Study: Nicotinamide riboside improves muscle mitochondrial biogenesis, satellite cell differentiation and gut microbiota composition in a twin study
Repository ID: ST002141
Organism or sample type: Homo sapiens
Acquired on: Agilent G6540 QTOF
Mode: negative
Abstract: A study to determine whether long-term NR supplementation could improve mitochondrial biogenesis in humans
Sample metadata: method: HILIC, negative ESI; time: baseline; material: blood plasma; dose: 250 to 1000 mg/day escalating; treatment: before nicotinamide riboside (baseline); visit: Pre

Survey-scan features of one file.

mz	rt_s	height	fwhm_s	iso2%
643.004	150	8.5e2	16	-
665.003	150	8.1e2	16	-
613.005	150	8.0e2	12	105
867.001	150	7.9e2	10	-
521.003	150	7.7e2	10	-
705.002	150	7.6e2	23	-
201.035	151	1.1e3	5	-
885.551	151	1.1e3	4	-
280.988	151	1.0e3	4	-
603.003	151	1.0e3	4	-
450.999	151	9.8e2	6	-
466.999	151	9.2e2	7	-
526.998	151	9.0e2	31	-
352.987	151	9.0e2	10	-
424.992	151	8.9e2	4	-
518.993	151	8.0e2	15	-
839.008	151	7.6e2	13	-
516.994	151	1.1e3	6	-
480.995	151	1.1e3	4	-
486.994	151	1.0e3	12	-
593.000	151	1.0e3	9	-
191.021	151	9.8e2	5	-
250.993	151	9.8e2	17	-
388.997	151	9.6e2	18	-
482.999	151	9.3e2	13	-
624.998	151	9.2e2	26	-
447.006	151	9.0e2	7	-
438.999	151	8.6e2	5	-
514.998	151	8.5e2	20	-
298.996	151	8.3e2	30	-
316.990	151	7.8e2	10	-
740.998	151	7.7e2	6	-
536.998	152	9.6e2	31	-
262.994	152	9.0e2	26	-
789.005	152	8.7e2	10	-
663.003	152	8.2e2	34	-
494.991	152	8.2e2	9	-
707.000	152	8.2e2	19	-
749.005	152	7.9e2	23	-
759.004	153	8.7e2	21	-
677.004	153	8.1e2	19	-
570.993	153	7.6e2	4	-
572.999	153	1.0e3	65	-
492.995	153	9.4e2	35	-
336.989	153	9.0e2	9	-
230.987	153	9.0e2	6	-
563.001	153	8.6e2	14	-
520.995	153	8.5e2	23	-
528.996	153	8.2e2	8	-
566.994	153	7.7e2	5	-
368.987	154	1.1e3	11	-
574.999	154	1.0e3	15	-
534.996	154	1.0e3	25	-
701.004	154	9.0e2	5	-
450.992	154	8.2e2	13	-
314.992	155	1.1e3	62	-
433.000	155	1.1e3	8	-
244.989	155	1.1e3	5	-
669.000	155	9.5e2	36	-
531.001	155	8.3e2	5	-
392.986	155	8.3e2	9	-
274.998	155	8.2e2	6	-
552.993	155	7.8e2	7	-
356.997	155	1.2e3	30	-
374.989	155	1.0e3	7	-
322.994	155	9.3e2	39	-
436.997	155	8.6e2	8	-
236.980	155	8.4e2	15	-
476.999	155	8.4e2	8	-
678.998	155	7.9e2	12	-
426.989	156	9.8e2	21	-
549.000	156	9.7e2	12	-
638.998	156	9.2e2	20	-
474.995	156	8.8e2	45	-
813.004	156	7.6e2	15	-
180.986	156	7.6e2	12	-
614.999	156	1.0e3	31	-
632.996	156	1.0e3	19	-
604.999	156	9.5e2	24	-
619.002	156	8.8e2	4	-
509.000	156	8.7e2	9	-
815.013	156	8.4e2	14	-
354.991	156	7.9e2	11	-
404.990	156	7.8e2	9	-
446.997	156	7.7e2	15	-
709.000	157	9.1e2	23	-
478.995	157	8.7e2	18	-
320.995	157	8.5e2	6	-
608.999	157	8.2e2	9	-
556.997	157	7.9e2	21	-
468.993	158	1.1e3	23	-
392.993	158	8.5e2	4	-
418.986	158	8.2e2	6	-
524.992	158	8.1e2	7	-
724.998	158	8.0e2	12	-
739.007	158	7.7e2	15	-
342.029	158	7.6e2	20	-
438.995	158	1.1e3	8	-
540.993	158	1.0e3	59	-
292.987	158	8.9e2	16	-
